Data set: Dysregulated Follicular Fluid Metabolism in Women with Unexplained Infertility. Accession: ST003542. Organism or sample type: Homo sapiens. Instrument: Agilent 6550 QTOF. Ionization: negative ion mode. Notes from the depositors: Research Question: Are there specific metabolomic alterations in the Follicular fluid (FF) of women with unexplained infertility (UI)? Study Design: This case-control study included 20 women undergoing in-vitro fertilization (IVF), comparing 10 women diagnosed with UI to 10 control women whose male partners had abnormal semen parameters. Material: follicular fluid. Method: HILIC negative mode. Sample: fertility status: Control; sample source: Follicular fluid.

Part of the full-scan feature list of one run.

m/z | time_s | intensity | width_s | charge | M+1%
221.8363 | 496 | 2.6e4 | 114 | - | -
258.8125 | 497 | 2.3e3 | 91 | - | -
255.8155 | 499 | 3.1e4 | 114 | - | -
136.8584 | 499 | 2.4e3 | 319 | - | -
222.8360 | 504 | 2.1e3 | 85 | - | -
223.8331 | 508 | 5.8e3 | 90 | - | -
223.0035 | 529 | 3.1e3 | 30 | - | -
187.0367 | 531 | 3.9e4 | 24 | 1 | 7
186.0401 | 531 | 8.5e3 | 24 | - | -
221.0063 | 533 | 4.2e4 | 24 | 1 | 11
148.9863 | 533 | 2.9e3 | 31 | - | -
194.9884 | 533 | 1.7e3 | 34 | - | -
286.9274 | 539 | 2.3e3 | 41 | 1 | 22
157.8580 | 539 | 2.2e3 | 36 | - | -
122.8899 | 539 | 2.0e3 | 32 | - | -
226.9620 | 541 | 4.7e3 | 33 | - | -
304.9378 | 541 | 2.2e3 | 41 | - | -
464.5540 | 551 | 2.2e3 | 9 | - | -
800.1179 | 560 | 2.4e3 | 212 | - | -
158.8416 | 563 | 1.2e4 | 461 | - | -
346.0818 | 563 | 2.6e3 | 208 | - | -
516.5541 | 563 | 2.1e3 | 124 | - | -
616.0503 | 563 | 1.8e3 | 162 | 1 | 49
417.0629 | 564 | 7.7e3 | 319 | - | -
441.1878 | 564 | 4.5e3 | 83 | 1 | 26
416.1156 | 564 | 4.4e3 | 203 | - | -
421.0872 | 564 | 2.9e3 | 16 | - | -
487.1523 | 564 | 1.8e3 | 123 | - | -
297.0202 | 564 | 1.8e3 | 34 | - | -
160.8375 | 565 | 2.5e5 | 472 | - | -
413.1017 | 565 | 5.5e3 | 58 | - | -
265.1404 | 565 | 4.9e3 | 82 | 1 | 18
373.0740 | 565 | 3.7e3 | 329 | - | -
353.1353 | 565 | 3.5e3 | 101 | 1 | 19
347.0783 | 566 | 4.6e3 | 203 | 1 | 27
153.8637 | 566 | 3.3e3 | 64 | - | -
708.0739 | 566 | 2.8e3 | 262 | - | -
441.0925 | 566 | 2.1e3 | 72 | - | -
388.1212 | 566 | 2.1e3 | 274 | - | -
325.1751 | 566 | 1.8e3 | 177 | - | -
